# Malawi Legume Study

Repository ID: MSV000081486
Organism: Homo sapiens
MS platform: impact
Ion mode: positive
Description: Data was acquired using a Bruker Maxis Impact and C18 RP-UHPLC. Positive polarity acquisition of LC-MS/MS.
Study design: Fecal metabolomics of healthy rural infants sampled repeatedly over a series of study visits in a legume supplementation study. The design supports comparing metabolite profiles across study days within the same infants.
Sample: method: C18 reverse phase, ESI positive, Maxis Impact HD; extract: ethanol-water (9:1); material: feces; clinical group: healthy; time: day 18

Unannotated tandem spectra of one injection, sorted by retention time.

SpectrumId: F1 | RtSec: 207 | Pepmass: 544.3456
M/Z        I [%]
115.043    6
119.083    10
154.967    9
156.073    12
158.097    7
187.153    6
194.032    6
248.253    10
280.137    7
296.047    9
299.078    7
311.157    7
348.867    7
357.077    8
359.124    7
391.052    9
396.281    6
447.043    10
459.122    9
475.245    9
490.730    8
491.347    8
501.922    8
504.055    7
540.591    6
542.336    13
542.370    14
544.344    100
$$$$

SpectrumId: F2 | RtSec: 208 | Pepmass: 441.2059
M/Z        I [%]
145.028    16
147.115    9
177.058    100
220.137    11
232.972    9
245.038    9
252.044    8
254.052    10
262.975    9
265.159    32
266.174    11
267.060    10
272.953    9
291.140    8
310.263    10
315.137    13
317.997    14
323.031    10
344.160    9
348.185    10
349.121    11
352.989    11
417.989    8
423.006    9
423.181    9
439.173    9
439.245    18
441.210    87
$$$$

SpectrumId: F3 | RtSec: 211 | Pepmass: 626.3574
M/Z        I [%]
212.917    6
227.959    8
247.930    7
272.186    5
282.003    6
289.942    7
303.170    15
313.925    7
322.171    5
333.976    6
336.960    6
343.167    15
358.123    10
394.386    5
437.042    7
454.846    6
457.001    7
535.115    6
541.020    7
557.681    7
593.659    5
622.039    9
622.659    6
623.035    100
623.887    8
624.047    38
624.382    13
626.354    20
$$$$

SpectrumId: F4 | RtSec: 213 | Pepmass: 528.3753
M/Z        I [%]
121.088    7
160.144    8
168.101    7
174.041    11
174.101    10
193.096    12
223.108    7
231.104    11
233.141    7
251.072    7
254.972    8
287.936    8
301.121    9
301.338    7
323.977    8
345.673    9
352.042    7
373.815    8
396.688    7
399.119    11
431.658    9
458.117    7
478.418    9
488.026    9
499.333    11
504.415    10
511.692    10
528.375    100
$$$$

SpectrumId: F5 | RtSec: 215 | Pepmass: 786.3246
M/Z        I [%]
169.137    9
187.093    12
295.109    11
297.106    8
316.114    9
338.130    10
343.168    9
344.176    17
348.089    10
359.196    10
381.993    11
388.123    9
389.162    9
419.242    11
420.958    9
462.209    100
463.210    41
463.812    12
464.223    12
480.200    11
513.167    9
611.772    11
645.282    11
724.935    9
727.122    10
768.309    23
769.311    10
786.320    28
$$$$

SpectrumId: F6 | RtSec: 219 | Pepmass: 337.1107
M/Z        I [%]
86.100     3
102.969    5
124.072    6
125.084    11
136.083    4
151.052    3
160.037    2
162.115    3
167.085    3
174.074    3
193.923    4
196.081    3
213.091    4
217.076    3
236.097    3
254.182    3
259.087    3
262.111    4
287.984    3
290.206    4
303.099    3
314.924    3
324.147    21
325.083    3
325.145    6
325.658    4
326.965    4
337.110    100
$$$$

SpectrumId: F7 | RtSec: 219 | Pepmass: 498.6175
M/Z        I [%]
75.030     54
83.024     54
117.122    95
152.110    58
166.090    49
168.114    53
184.120    76
197.127    47
198.086    58
209.164    47
234.024    54
235.188    51
239.152    54
248.187    75
249.094    49
267.151    59
283.135    66
318.126    47
326.032    51
339.231    68
360.151    56
383.962    66
406.235    53
441.305    54
478.203    49
480.258    61
496.498    78
496.930    100
$$$$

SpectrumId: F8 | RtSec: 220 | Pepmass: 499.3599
M/Z        I [%]
87.044     4
102.059    3
124.080    8
133.086    10
138.093    4
141.070    4
155.086    4
162.119    4
177.112    8
183.147    3
188.105    5
190.006    3
199.127    6
245.119    3
251.066    3
257.135    5
297.140    3
348.113    4
360.119    4
372.131    3
433.007    3
440.322    5
441.313    4
481.356    4
481.496    4
482.567    3
497.276    5
499.360    100
$$$$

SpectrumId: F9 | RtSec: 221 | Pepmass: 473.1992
M/Z        I [%]
166.087    6
180.050    5
182.116    2
347.111    100
348.116    16
349.111    5
$$$$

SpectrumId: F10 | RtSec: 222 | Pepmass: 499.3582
M/Z        I [%]
88.997     5
89.060     8
133.084    4
139.020    5
146.104    4
162.118    6
171.870    5
181.101    5
206.029    5
206.934    5
225.087    6
262.080    5
266.200    6
272.160    7
307.237    5
315.140    5
332.665    6
335.026    4
342.208    4
363.035    4
385.278    4
419.200    4
431.134    5
435.238    6
436.110    5
454.514    5
481.318    5
499.362    100
$$$$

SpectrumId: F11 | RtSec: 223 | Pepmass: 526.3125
M/Z        I [%]
80.056     28
133.089    83
144.076    86
162.089    26
164.077    31
180.080    31
183.108    27
188.104    100
194.121    44
195.114    25
208.132    23
233.154    27
243.821    35
245.195    25
254.075    26
265.076    23
296.704    45
297.820    26
301.153    53
303.176    28
356.651    23
363.247    23
385.102    24
399.141    32
428.030    25
461.538    24
480.016    25
483.152    30
$$$$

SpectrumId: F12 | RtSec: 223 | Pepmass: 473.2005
M/Z        I [%]
164.072    6
166.087    3
180.049    6
198.058    2
244.068    2
245.079    2
255.120    2
287.085    3
305.099    2
329.096    4
345.146    2
347.111    100
348.114    30
349.109    9
473.203    2
$$$$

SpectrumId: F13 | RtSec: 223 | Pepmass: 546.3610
M/Z        I [%]
156.079    36
157.079    11
189.130    8
214.175    9
326.982    9
337.260    14
355.267    9
389.365    9
421.238    18
449.538    11
492.324    16
493.112    8
510.132    11
510.555    8
511.337    29
517.158    9
517.622    8
525.974    8
527.980    9
528.357    13
529.362    9
530.369    11
542.989    34
543.314    13
543.413    11
543.436    13
543.633    12
546.358    100
$$$$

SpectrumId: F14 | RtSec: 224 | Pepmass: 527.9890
M/Z        I [%]
89.062     100
124.086    51
133.084    63
156.898    42
166.086    41
246.997    42
247.163    38
252.128    48
255.212    64
272.129    38
276.165    42
293.003    38
299.142    40
301.115    42
302.161    44
316.167    40
331.137    44
342.310    40
359.097    47
399.104    55
407.112    38
411.246    58
415.322    48
433.354    64
456.339    45
503.313    48
519.729    42
525.184    68
$$$$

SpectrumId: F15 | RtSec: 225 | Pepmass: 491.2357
M/Z        I [%]
117.076    2
163.077    2
192.106    2
201.078    2
203.085    2
216.079    2
320.141    4
338.168    2
348.135    7
366.058    3
366.110    11
366.151    100
367.155    24
491.238    29
$$$$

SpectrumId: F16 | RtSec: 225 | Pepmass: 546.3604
M/Z        I [%]
89.060     24
131.091    11
133.101    16
140.071    13
156.073    31
157.087    9
159.937    9
166.090    17
177.115    11
211.153    9
214.168    9
221.152    10
233.792    14
234.153    11
238.084    9
243.138    9
279.833    16
337.258    24
370.041    9
428.452    12
464.322    10
485.122    11
492.334    25
510.328    17
528.343    15
529.357    10
530.357    9
546.364    100
$$$$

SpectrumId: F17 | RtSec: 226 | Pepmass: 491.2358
M/Z        I [%]
187.090    2
348.137    4
366.149    100
367.151    23
368.152    4
491.235    24
$$$$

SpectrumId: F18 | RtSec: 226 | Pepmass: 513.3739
M/Z        I [%]
105.073    7
111.116    7
133.088    8
162.054    7
163.038    7
164.094    7
164.919    7
171.068    6
181.105    10
189.981    6
209.087    10
210.136    9
219.032    7
253.201    7
266.194    7
266.228    7
288.999    7
329.962    7
353.387    8
357.139    7
373.114    7
374.291    7
388.044    7
389.111    9
413.280    8
435.203    9
510.388    8
513.376    100
$$$$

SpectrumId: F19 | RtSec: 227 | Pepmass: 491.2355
M/Z        I [%]
159.094    4
169.078    4
174.096    5
202.076    3
219.116    4
247.061    3
280.150    4
287.146    5
294.073    4
320.140    4
348.141    7
349.138    4
353.218    4
366.093    6
366.153    100
367.151    23
368.167    8
369.367    5
370.127    6
407.208    4
439.291    3
449.973    4
470.245    4
471.171    4
473.125    4
478.127    3
488.279    4
491.235    13
$$$$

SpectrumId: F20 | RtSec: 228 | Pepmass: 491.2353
M/Z        I [%]
173.112    3
174.092    3
306.132    2
348.138    5
366.149    100
367.155    22
368.151    5
491.238    20
$$$$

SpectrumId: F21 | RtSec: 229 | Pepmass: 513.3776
M/Z        I [%]
126.023    10
130.972    8
159.120    14
163.115    6
173.140    8
178.031    11
230.890    6
257.120    7
290.120    7
298.097    6
301.157    10
337.144    6
349.118    8
361.299    9
391.215    7
409.679    7
412.302    8
413.283    8
435.166    7
452.180    7
454.182    8
457.711    9
469.053    7
501.961    7
503.244    9
508.221    7
511.047    7
513.377    100
$$$$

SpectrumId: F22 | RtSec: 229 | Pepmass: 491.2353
M/Z        I [%]
136.926    2
169.079    2
173.111    3
174.088    2
180.928    2
201.074    2
207.790    2
264.126    3
272.060    3
277.125    2
278.135    3
315.899    2
320.152    3
348.140    8
366.150    100
367.153    16
368.160    8
369.160    3
390.169    2
452.312    2
466.260    2
488.333    3
489.203    4
489.280    3
491.233    22
$$$$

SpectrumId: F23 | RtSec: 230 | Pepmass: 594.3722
M/Z        I [%]
89.061     9
133.091    2
155.103    3
164.074    4
168.109    3
180.105    3
210.119    3
211.126    4
221.139    3
225.146    2
343.169    100
344.173    25
345.175    5
466.244    6
467.247    5
591.330    44
592.325    24
$$$$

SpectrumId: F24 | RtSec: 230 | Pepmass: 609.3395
M/Z        I [%]
89.061     33
124.081    5
133.087    24
146.095    9
155.099    10
166.094    13
177.115    22
178.122    6
180.105    89
181.108    17
199.127    7
219.135    5
221.144    25
239.754    5
243.153    5
258.754    5
265.170    5
283.174    5
303.175    100
304.178    25
307.169    5
358.196    6
484.255    18
569.262    7
570.271    6
605.012    6
606.338    9
609.333    37
$$$$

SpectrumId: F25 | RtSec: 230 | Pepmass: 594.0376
M/Z        I [%]
89.060     3
133.089    3
164.071    4
211.123    3
225.136    3
239.158    2
271.154    2
283.139    3
343.122    3
343.171    100
344.173    30
345.179    3
466.234    3
467.249    3
591.253    5
591.327    55
592.326    26
$$$$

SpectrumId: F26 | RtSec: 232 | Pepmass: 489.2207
M/Z        I [%]
86.081     8
89.060     21
99.986     10
124.077    8
153.087    10
164.069    19
184.046    13
188.092    16
210.097    8
210.119    16
214.916    9
215.026    12
298.004    9
338.234    8
348.138    19
354.152    9
365.086    9
365.139    50
366.153    100
367.169    16
368.161    8
375.131    9
409.242    9
417.074    11
447.273    10
448.786    10
487.291    9
489.222    63
$$$$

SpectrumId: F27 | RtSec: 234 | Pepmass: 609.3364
M/Z        I [%]
124.077    14
164.073    19
179.990    4
180.104    100
181.109    6
182.088    5
183.087    4
211.028    3
254.160    4
296.937    3
299.079    3
303.172    37
304.176    13
358.192    6
377.021    3
397.070    4
431.244    4
467.024    4
484.253    16
485.255    12
486.273    4
563.183    5
587.252    4
589.318    4
606.301    6
606.341    4
607.312    4
609.333    18
$$$$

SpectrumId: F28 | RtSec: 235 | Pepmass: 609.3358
M/Z        I [%]
124.076    8
136.078    8
147.123    7
164.072    12
165.076    13
172.075    7
179.194    7
180.105    100
181.108    23
182.085    12
244.022    6
287.146    8
303.176    82
304.178    14
353.141    7
355.268    9
357.194    8
362.093    6
392.687    8
447.249    7
484.251    35
485.247    11
495.262    6
502.287    6
585.696    6
606.308    8
606.362    7
609.334    45
$$$$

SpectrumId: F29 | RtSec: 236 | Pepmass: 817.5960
M/Z        I [%]
207.140    3
213.168    4
241.200    2
245.156    3
261.191    3
319.248    3
337.258    8
338.264    2
355.269    100
356.273    27
357.278    3
373.280    58
374.283    16
391.292    16
392.294    4
799.586    6
800.592    3
817.596    7
$$$$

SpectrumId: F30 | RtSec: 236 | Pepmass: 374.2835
M/Z        I [%]
95.086     3
107.087    3
119.087    5
121.103    3
131.087    3
133.104    4
135.119    3
145.103    8
147.118    4
159.119    8
161.135    4
171.119    4
173.134    4
183.121    3
185.135    4
187.150    3
199.151    4
213.167    11
227.183    4
241.199    3
245.157    5
247.173    5
261.188    4
337.258    4
355.269    100
356.273    32
357.279    3
374.282    7
$$$$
